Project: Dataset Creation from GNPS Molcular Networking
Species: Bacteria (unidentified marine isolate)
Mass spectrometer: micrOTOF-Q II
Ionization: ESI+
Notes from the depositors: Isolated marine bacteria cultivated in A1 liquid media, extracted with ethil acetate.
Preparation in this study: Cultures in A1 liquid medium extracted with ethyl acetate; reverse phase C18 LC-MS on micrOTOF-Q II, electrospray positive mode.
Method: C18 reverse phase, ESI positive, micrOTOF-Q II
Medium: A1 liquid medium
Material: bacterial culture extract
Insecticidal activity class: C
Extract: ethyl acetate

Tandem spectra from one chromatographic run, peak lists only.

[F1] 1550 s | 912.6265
**above 60% of base peak** 107.1030 192.8419 277.2150 346.1125 441.3097 572.2222 594.3459 595.4337 604.4584 615.3919

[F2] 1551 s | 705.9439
**above 60% of base peak** 105.0682
**25-60%** 565.5143
**5-25%** 270.0392 287.2224 291.2420 319.2231 563.5007 651.3762 703.5110 704.3945

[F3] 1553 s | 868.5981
**above 60% of base peak** 438.4386 551.3579 854.5324
**25-60%** 103.0520 259.0642 261.2203 423.3347 852.5316 853.5954 868.6082

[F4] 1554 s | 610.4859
**above 60% of base peak** 575.4562
**25-60%** 576.4485
**5-25%** 270.1404 293.2956 327.2021 331.2249 337.3165 381.3404 473.2726 595.4252

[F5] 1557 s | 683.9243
**above 60% of base peak** 105.0700
**25-60%** 681.4813
**5-25%** 121.0673 344.1307 361.2407 375.1853 439.2685 589.4537 664.4775 665.4614

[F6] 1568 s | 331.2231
**above 60% of base peak** 331.2256
**5-25%** 312.2901
**below 5%** 95.0796 119.0796 121.0924 256.2668 257.2359 311.2602 313.1772 313.2670

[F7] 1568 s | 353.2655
**above 60% of base peak** 121.0598 320.2372
**25-60%** 89.0303 109.0182 265.1498 294.2382 299.1107 303.2610 316.2721 319.3021

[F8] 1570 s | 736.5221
**above 60% of base peak** 736.5204
**5-25%** 574.4865 719.4885 720.4887 733.5419 734.5203
**below 5%** 121.0561 133.0891 261.2221 423.3134

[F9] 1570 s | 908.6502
**above 60% of base peak** 256.0929 270.0339 343.1395 375.2541 422.3537 566.5311 894.5437
**25-60%** 456.3243 494.2611 518.1929

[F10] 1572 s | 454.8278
**above 60% of base peak** 315.1836
**25-60%** 441.3181
**5-25%** 103.0542 105.0678 117.0728 121.0655 291.2333 335.2655 438.4284 453.3004

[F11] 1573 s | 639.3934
**above 60% of base peak** 105.0683
**25-60%** 639.3976
**5-25%** 329.1886 331.2215 332.2284 619.4285 637.4589
**below 5%** 106.0731 343.1321 636.4344

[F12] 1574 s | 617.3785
**above 60% of base peak** 105.0687
**5-25%** 106.0683 329.1949 331.2250 343.1316 353.2080 361.2416 477.2838 614.4869 615.3858

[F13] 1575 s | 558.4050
**above 60% of base peak** 91.0535 321.2386 332.2216 347.2584 367.2531 403.2440 423.3047 541.3524
**25-60%** 133.0787 371.2312

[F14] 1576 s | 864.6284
**above 60% of base peak** 851.5778
**25-60%** 121.0664 423.2955 848.5870 849.5881 852.5616
**5-25%** 331.2078 441.4975 568.2958 821.3642

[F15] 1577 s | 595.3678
**above 60% of base peak** 105.0684
**5-25%** 103.0533 106.0723 301.1347 315.1518 329.1804 373.2072 593.4500
**below 5%** 576.1041

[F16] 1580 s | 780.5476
**above 60% of base peak** 780.5461
**5-25%** 317.2218 318.2230 763.5182 764.5208
**below 5%** 133.0900 261.2226 262.2190 349.2788 765.5048

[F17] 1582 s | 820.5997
**above 60% of base peak** 820.5998
**25-60%** 423.3084 807.5460
**5-25%** 121.1029 305.2463 317.2246 424.3024 487.3186 803.5811 804.5865

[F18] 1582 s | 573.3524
**above 60% of base peak** 105.0690
**5-25%** 103.0475 329.1906 373.1994 477.2753
**below 5%** 106.0719 309.1782

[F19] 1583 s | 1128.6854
**above 60% of base peak** 105.0686 1128.6768
**5-25%** 106.0729 327.1705 329.1935 373.2018
**below 5%** 270.0503 277.1664 477.2890 944.8026

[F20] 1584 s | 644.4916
**above 60% of base peak** 459.2785 644.4930
**25-60%** 460.2794 631.4350
**5-25%** 305.2486 371.2303 415.2509 460.4096 627.4494
**below 5%** 315.1713

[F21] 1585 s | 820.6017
**above 60% of base peak** 820.5988
**25-60%** 804.5731
**5-25%** 117.0875 133.0825 423.3058 803.5854 805.5687 807.5345
**below 5%** 146.9895 353.2095

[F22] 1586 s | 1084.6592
**above 60% of base peak** 1084.6522
**25-60%** 105.0679
**5-25%** 106.0760 133.0825 329.1902 330.1927 373.2211
**below 5%** 269.1851 327.1650 477.2751

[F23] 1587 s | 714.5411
**above 60% of base peak** 714.5347
**5-25%** 115.0723 291.2382 331.2491 389.3036 423.3159 633.4688 697.5261 698.5236 699.4785

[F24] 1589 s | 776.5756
**above 60% of base peak** 776.5720
**5-25%** 759.5510 760.5455 761.5439 763.5128
**below 5%** 133.0875 261.2475 301.2820 302.2792 349.2743

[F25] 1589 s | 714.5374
**above 60% of base peak** 714.5315
**5-25%** 309.2140 697.5200 712.4346
**below 5%** 270.0151 367.2597 447.3217 497.3206 577.5030 711.4971

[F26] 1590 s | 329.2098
**above 60% of base peak** 117.0660 269.1838 327.2354 329.2099
**25-60%** 105.0627 107.0442 109.1112 283.1440 310.3069
**5-25%** 128.0602

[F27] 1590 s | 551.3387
**above 60% of base peak** 105.0679
**5-25%** 123.1064 329.1972 371.2251 395.2452 404.2343 517.3319 531.3970 549.2835 549.3735

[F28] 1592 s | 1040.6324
**above 60% of base peak** 1040.6293
**25-60%** 105.0705
**5-25%** 106.0674 329.1877 330.1918
**below 5%** 103.0549 121.0590 327.1723 373.2090 477.2696

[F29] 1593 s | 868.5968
**above 60% of base peak** 471.3066 692.1062 852.5524 853.5895
**25-60%** 154.9640 387.9192 423.3144 479.2791 559.3456 673.3853

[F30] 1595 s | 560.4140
**above 60% of base peak** 403.2305 543.3930
**25-60%** 544.3920
**5-25%** 119.0808 291.2304 305.2484 349.2810 371.2161 399.2432 404.2260

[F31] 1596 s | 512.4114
**above 60% of base peak** 327.1982 510.5538
**5-25%** 267.1305 285.2509 331.8940 357.1603 437.2800 475.2941 495.3911 496.4089

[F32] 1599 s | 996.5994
**above 60% of base peak** 105.0693 996.6057
**5-25%** 106.0741 133.0857 329.1909 330.1929 979.5592 980.5918
**below 5%** 103.0540 374.2089

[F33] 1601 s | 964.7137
**above 60% of base peak** 964.7123
**25-60%** 794.0185 829.5480
**5-25%** 99.0344 175.1205 384.8879 407.2996 532.1951 606.6290 830.6343

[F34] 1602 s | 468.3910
**above 60% of base peak** 452.4479
**25-60%** 283.1754
**5-25%** 105.0743 284.1795 299.2538 417.2987 451.3576 452.3097 453.4533 466.4360

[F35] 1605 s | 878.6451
**above 60% of base peak** 270.0294
**25-60%** 262.0110 299.2712 313.2634 355.1643 382.2839 555.8134 606.2267 659.4626 795.4515

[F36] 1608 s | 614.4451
**above 60% of base peak** 597.4437
**25-60%** 415.2583
**5-25%** 103.0377 353.2132 416.2642 429.2239 598.4765 599.4612 611.3795 612.4819

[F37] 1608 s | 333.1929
**above 60% of base peak** 333.1952
**25-60%** 117.0675
**5-25%** 91.0531 118.0698 261.1054 331.2110
**below 5%** 97.0659 104.0673 108.0687 287.1253

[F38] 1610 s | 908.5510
**above 60% of base peak** 105.0610
**25-60%** 274.2500 368.4264 423.3024 446.2340 591.5975 638.2480 753.5509 813.4899 893.5345

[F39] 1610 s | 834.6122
**above 60% of base peak** 834.6136
**5-25%** 115.0749 423.3010 479.3221 560.3542 649.3996 817.6567 818.5797 819.5876 821.5267

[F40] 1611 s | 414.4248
**above 60% of base peak** 396.4196
**5-25%** 95.0806 105.0662 271.1634 352.4003 363.3124 378.4093 379.3971 397.4274 398.4225

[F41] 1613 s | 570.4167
**above 60% of base peak** 553.4200
**25-60%** 270.0286 371.2272 385.2076 554.4234
**5-25%** 133.0813 271.0230 272.0384 327.2128 408.3528

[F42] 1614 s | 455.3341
**above 60% of base peak** 321.2476 455.3299
**25-60%** 315.1822 441.3256 453.2910
**5-25%** 97.0204 107.0940 117.0981 145.0926 291.2274

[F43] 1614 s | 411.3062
**above 60% of base peak** 97.0605 369.2382 395.2878 396.4145 409.3327
**25-60%** 105.0692 286.1739 287.2057 299.2585 409.2096

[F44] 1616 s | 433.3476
**above 60% of base peak** 414.3242
**5-25%** 95.0824 109.0636 131.0825 157.0774 303.1170 379.3359 399.2723 431.1536 431.3000

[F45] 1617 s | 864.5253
**above 60% of base peak** 105.0701
**25-60%** 848.4986 849.5132
**5-25%** 103.0401 133.0949 330.1918 373.2233 397.2567 467.3238 568.3150

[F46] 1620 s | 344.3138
**above 60% of base peak** 106.0837
**25-60%** 283.2677
**5-25%** 107.0885 134.0620 284.2608 285.2652 299.1039 311.2066 326.2992 342.2606

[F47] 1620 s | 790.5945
**above 60% of base peak** 389.2601 790.5927
**25-60%** 425.2151
**5-25%** 388.3186 390.2602 391.2596 426.2166 619.5204 773.5680 774.5762

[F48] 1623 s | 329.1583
**above 60% of base peak** 95.0473 101.0531 105.0644 121.0378 275.2320 282.1535 297.0680 308.0213 327.0717 327.2052

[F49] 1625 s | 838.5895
**above 60% of base peak** 838.5842
**25-60%** 121.0647 746.5195 822.5563
**5-25%** 270.6992 437.3235 438.2766 439.2803 484.3663 823.5961

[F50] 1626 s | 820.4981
**above 60% of base peak** 105.0684 423.3109 804.4950 820.4998
**25-60%** 317.1551 335.1556 700.4224 763.5283 803.4678 805.4679

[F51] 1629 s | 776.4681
**above 60% of base peak** 105.0699 776.4683
**25-60%** 655.3817 759.4455 760.4422
**5-25%** 106.0695 425.2167 551.3211 552.3250 656.3702

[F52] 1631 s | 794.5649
**above 60% of base peak** 794.5632
**5-25%** 701.4841 777.5295 778.5433
**below 5%** 121.0636 291.2228 335.2563 423.3239 702.4706 779.5347

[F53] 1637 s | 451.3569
**above 60% of base peak** 449.2672
**5-25%** 91.0419 95.0778 102.0595 104.0030 111.1146 133.0854 288.1938 289.2188 335.1404

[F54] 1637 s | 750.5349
**above 60% of base peak** 750.5327
**5-25%** 291.2229 425.2133 657.4597 733.5125 734.5123 747.5607 748.5475
**below 5%** 335.2499 658.4506

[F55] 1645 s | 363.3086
**above 60% of base peak** 318.1171 361.2861
**25-60%** 94.0498 108.0844 111.1176 133.0886 151.0915 158.0980 305.1550 348.2811

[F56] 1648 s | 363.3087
**above 60% of base peak** 361.2279
**25-60%** 89.0565 283.1875 297.1870 300.0729 307.1674 343.3005 361.3374
**5-25%** 177.1035 301.1781

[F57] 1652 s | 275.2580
**above 60% of base peak** 107.0624
**25-60%** 106.0883 108.0674 258.0922 273.1841
**5-25%** 275.2604

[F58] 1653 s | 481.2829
**above 60% of base peak** 283.1776 466.4583
**25-60%** 116.0535 465.3797
**5-25%** 133.0870 284.1761 315.2888 382.2125 448.4464 479.3161

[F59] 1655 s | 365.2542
**above 60% of base peak** 365.2564
**5-25%** 297.1984 309.2000
**below 5%** 107.1177 121.0960 173.0620 270.1577 283.1884 298.1882 363.2115

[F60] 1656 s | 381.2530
**above 60% of base peak** 381.2518
**25-60%** 363.3083
**5-25%** 313.1936 325.1921 364.3128
**below 5%** 107.0731 133.0881 257.1316 291.2337 326.2050

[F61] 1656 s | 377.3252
**above 60% of base peak** 107.0806 358.3247 359.2125 363.3221 375.2703
**25-60%** 105.0641 322.6967 323.1638 345.2455 359.3306

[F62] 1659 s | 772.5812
**above 60% of base peak** 772.5771
**5-25%** 265.1567 285.7071 291.2062 357.1609 457.0558 527.3358 755.5523 756.5511 757.5760

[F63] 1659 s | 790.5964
**above 60% of base peak** 790.5867
**25-60%** 773.5574
**5-25%** 315.2785 389.2563 591.3679 619.5268 774.5625 777.5185
**below 5%** 112.0791 701.4579

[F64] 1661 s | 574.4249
**above 60% of base peak** 557.4078 574.4296
**25-60%** 291.2337 305.2447 335.2560 355.2089 481.3539 554.4333 558.4159
**5-25%** 331.2587

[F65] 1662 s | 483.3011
**above 60% of base peak** 283.1754 310.1589
**25-60%** 465.3763 481.3534
**5-25%** 116.0490 133.0825 311.1682 466.4572 467.4498 483.3073

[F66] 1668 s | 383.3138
**above 60% of base peak** 291.2345
**25-60%** 277.2165
**5-25%** 91.0496 103.0510 105.0649 121.0596 295.2433 323.2130 364.3147 365.3285

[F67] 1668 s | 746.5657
**above 60% of base peak** 746.5614
**5-25%** 315.2388 547.3356 548.3346 657.4571 729.5309 730.5386 733.5109
**below 5%** 327.2104 415.2507

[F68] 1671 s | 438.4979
**above 60% of base peak** 438.5014
**5-25%** 421.3517 422.3533
**below 5%** 109.0977 133.0855 239.1550 324.0936 357.1492 423.3530 436.3499

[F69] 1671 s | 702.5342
**above 60% of base peak** 702.5344
**25-60%** 503.3041
**5-25%** 315.2415 373.1244 504.3080 613.4427 685.5112 686.5089 689.4772
**below 5%** 700.5136

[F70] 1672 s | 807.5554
**above 60% of base peak** 133.0823
**25-60%** 315.2386 329.2989 335.2669 339.7111 352.3227 423.2941 425.3123 762.4214 791.5419

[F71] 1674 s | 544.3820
**above 60% of base peak** 133.0855 270.0417 285.2775 329.3007 357.1518 397.2446 403.2318 542.1395
**25-60%** 381.1724 441.2608

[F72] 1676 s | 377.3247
**above 60% of base peak** 358.2617 375.2845
**25-60%** 105.0653 251.0428 343.2668 360.2492 361.2700
**5-25%** 107.0699 122.0477 337.2302

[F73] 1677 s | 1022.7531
**above 60% of base peak** 1022.7453
**5-25%** 117.0879 357.1361
**below 5%** 115.0670 291.2189 349.2378 407.2735 465.3408 469.3010 1006.7427

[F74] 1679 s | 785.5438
**above 60% of base peak** 785.5445
**25-60%** 285.2805 327.7553 329.2950 331.2378 777.0358
**5-25%** 295.6935 305.7456 777.5473 778.0278

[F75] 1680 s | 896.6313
**above 60% of base peak** 124.0267 274.0706 282.0652 292.2110 331.3174 332.2534 439.3710 504.3470 727.2734 746.5363

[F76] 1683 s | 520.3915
**above 60% of base peak** 117.0909 270.0738 288.0873
**25-60%** 291.2156 330.1389 344.0713 407.2925
**5-25%** 271.0699 367.2667 374.1100

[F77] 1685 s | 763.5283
**above 60% of base peak** 763.5265
**25-60%** 755.0076 755.5249
**5-25%** 117.0964 285.2763 327.7604 329.3048 349.7717 613.4193 747.5265

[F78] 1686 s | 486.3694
**above 60% of base peak** 305.2519
**25-60%** 291.2361 311.1841 315.1767 329.2014 469.3523
**5-25%** 119.0798 121.0690 306.2432 335.2549

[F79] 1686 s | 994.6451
**above 60% of base peak** 994.6439
**25-60%** 441.2741
**5-25%** 310.1956 311.2015 328.1999 395.2680 396.2700 554.3682 685.4550 686.4492

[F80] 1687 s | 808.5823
**above 60% of base peak** 808.5774
**5-25%** 291.2278 292.2394 335.2521 457.0675 657.4489 658.4471 791.5624 792.5480 793.5640

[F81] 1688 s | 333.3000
**above 60% of base peak** 331.2376
**25-60%** 108.0391
**5-25%** 107.0798 113.0263 130.0281 134.1024 142.0750 273.1695 299.2509 315.2115

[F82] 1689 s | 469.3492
**above 60% of base peak** 467.2986 469.3481
**25-60%** 121.0612 129.0824 283.1793 291.2336 433.3063 453.3652 466.5323
**5-25%** 455.3583

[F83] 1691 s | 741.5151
**above 60% of base peak** 741.5202
**25-60%** 133.0839 732.9991
**5-25%** 117.0893 285.2753 295.6838 305.7439 327.7629 329.3044 733.4963

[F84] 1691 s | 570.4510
**above 60% of base peak** 371.2264
**25-60%** 291.2296 335.2573 355.2120 553.4285 557.4042 570.4550
**5-25%** 372.2304 481.3540 554.4255

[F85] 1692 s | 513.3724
**above 60% of base peak** 327.1948 339.2994 357.1389 511.3163
**25-60%** 119.0834 315.0916 431.3490 449.3377 510.5394 511.5703

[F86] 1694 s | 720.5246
**above 60% of base peak** 720.5166
**5-25%** 133.0891 285.2797 291.2360 329.2979 569.4064 577.5148 703.4991 704.5034 718.4995

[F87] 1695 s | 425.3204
**above 60% of base peak** 423.3080
**below 5%** 365.1761 384.1891

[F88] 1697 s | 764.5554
**above 60% of base peak** 764.5495
**5-25%** 613.4293 614.4412 747.5287 748.5255
**below 5%** 133.0879 291.2309 335.2523 487.2814 749.5432

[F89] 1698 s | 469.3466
**above 60% of base peak** 467.3105
**25-60%** 111.1220 284.7626 369.0213 397.3117 415.3042 417.3174 427.2007 433.3300 467.1632

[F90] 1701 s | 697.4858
**above 60% of base peak** 329.2994 697.4808
**25-60%** 133.0832 285.2746 327.7564 349.7798 353.2097 397.2419 688.9789 689.4677

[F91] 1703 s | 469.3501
**above 60% of base peak** 97.0584 135.1095 291.2276 294.1973 357.1439 415.3202 433.3305 450.4682 452.2934 467.4383

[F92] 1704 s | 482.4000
**above 60% of base peak** 283.1738
**25-60%** 465.3766
**5-25%** 133.0860 284.1775 466.3782 480.3464
**below 5%** 291.2281

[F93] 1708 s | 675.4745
**above 60% of base peak** 133.0835 285.2807 329.3036 399.2320 525.3785 659.4717 675.4755
**25-60%** 291.2295 660.4745 666.9611

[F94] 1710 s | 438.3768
**above 60% of base peak** 421.3483
**25-60%** 357.1460
**5-25%** 105.0657 107.0727 133.0835 239.1485 271.2578 315.2750 324.0977 422.3589

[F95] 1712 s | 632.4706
**above 60% of base peak** 632.4703
**25-60%** 355.2098 481.3506 615.4476 616.4466
**5-25%** 269.1739 305.2492 331.2629 399.2340 539.4025

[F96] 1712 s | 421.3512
**above 60% of base peak** 109.1009 127.1109 149.0219
**25-60%** 105.0674 278.2165 366.3104
**5-25%** 91.0517 106.0724 110.0638 129.0190

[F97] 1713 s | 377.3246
**above 60% of base peak** 251.0391 322.2429 340.2930
**25-60%** 105.0636 107.0486 109.0495 135.0818 143.0735 305.1338 359.3754

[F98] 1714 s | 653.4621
**above 60% of base peak** 133.0848 285.2772 329.3060 353.2152
**25-60%** 309.1949 327.7583 547.3408 644.9497 645.4465 653.4528

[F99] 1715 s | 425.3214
**above 60% of base peak** 423.3053
**5-25%** 291.2241

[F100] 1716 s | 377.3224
**above 60% of base peak** 251.0356 350.2920 361.2723 375.2473
**25-60%** 94.0586 105.0755 196.1397 250.0815 301.2513 321.1839

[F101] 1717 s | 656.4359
**above 60% of base peak** 133.0868 285.2780 329.3036 641.4778
**25-60%** 265.1660 286.2802 309.1918 353.2162 645.4498 653.9632

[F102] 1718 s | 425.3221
**above 60% of base peak** 423.3046
**5-25%** 149.0247 291.2361 391.3607
**below 5%** 91.0577 353.2520

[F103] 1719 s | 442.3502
**above 60% of base peak** 291.2309
**5-25%** 105.0671 121.0673 292.2345 299.1891 425.3198
**below 5%** 305.2460

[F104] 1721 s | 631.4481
**above 60% of base peak** 355.2080 413.3780 414.3793 481.3491 615.4466
**25-60%** 133.0847 291.2314 329.3039 335.2554 395.3644

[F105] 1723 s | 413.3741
**above 60% of base peak** 395.3734 413.3735
**25-60%** 396.3535
**5-25%** 91.0434 97.0640 107.0775 133.0982 267.2666 283.1886 305.8310

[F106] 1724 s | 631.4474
**above 60% of base peak** 133.0867 329.3048 355.2088 615.4436
**25-60%** 117.0883 285.2777 305.2480 413.3730 414.3773 481.3479

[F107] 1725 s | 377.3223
**above 60% of base peak** 251.0525 255.2360
**25-60%** 95.0760 105.0326 107.0693 110.1051 133.0816 312.2812 360.2549 375.2380

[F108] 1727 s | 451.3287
**above 60% of base peak** 451.3265
**25-60%** 449.3193
**5-25%** 156.1371 296.1967 322.1756 448.3031
**below 5%** 119.1136 120.0441 344.1203 353.2085

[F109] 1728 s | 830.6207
**above 60% of base peak** 115.0723 331.2579 814.6072
**25-60%** 286.0997 425.2827 448.3191 487.3066 633.0613 791.2302 815.6395

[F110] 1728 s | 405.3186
**above 60% of base peak** 403.2832
**5-25%** 99.0208 117.0983 129.0966 166.1325 279.2620 367.2638 369.2992 370.2877 374.1754

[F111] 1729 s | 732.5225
**above 60% of base peak** 573.4879
**25-60%** 574.4910 714.5065
**5-25%** 575.4918 715.5065 732.5287
**below 5%** 591.5292

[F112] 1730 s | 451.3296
**above 60% of base peak** 451.3327
**25-60%** 156.1409
**5-25%** 95.0789 322.1812 352.2666 435.3545 449.3245
**below 5%** 294.1933 323.1818 448.3083

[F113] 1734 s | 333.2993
**above 60% of base peak** 255.2329
**25-60%** 95.0845 135.1087 151.1022 283.0828
**5-25%** 89.0549 91.0499 100.9959 272.2877 330.2410

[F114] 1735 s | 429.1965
**above 60% of base peak** 303.0591 305.0746 429.1976
**5-25%** 277.0753 304.0623 306.0805 307.0634
**below 5%** 290.0618 295.2211 427.3294

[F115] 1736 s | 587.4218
**above 60% of base peak** 133.0859 311.1867 571.4194
**25-60%** 285.2788 291.2291 305.2470 309.1890 329.2963 355.2122 572.4188

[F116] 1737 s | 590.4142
**above 60% of base peak** 133.0851 285.2746 291.2310 311.1841 571.4210
**25-60%** 292.2311 331.2658 355.2092 572.4182 588.4448

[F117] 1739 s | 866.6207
**above 60% of base peak** 164.9259 274.1589 305.2446 310.1132 323.2805 387.2240 389.2962 418.3060 509.4370 851.5978

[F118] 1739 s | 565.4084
**above 60% of base peak** 298.3470 312.3202 329.3022 357.1448
**25-60%** 285.2768 299.3466 313.3242 353.2145 547.3348 563.5710
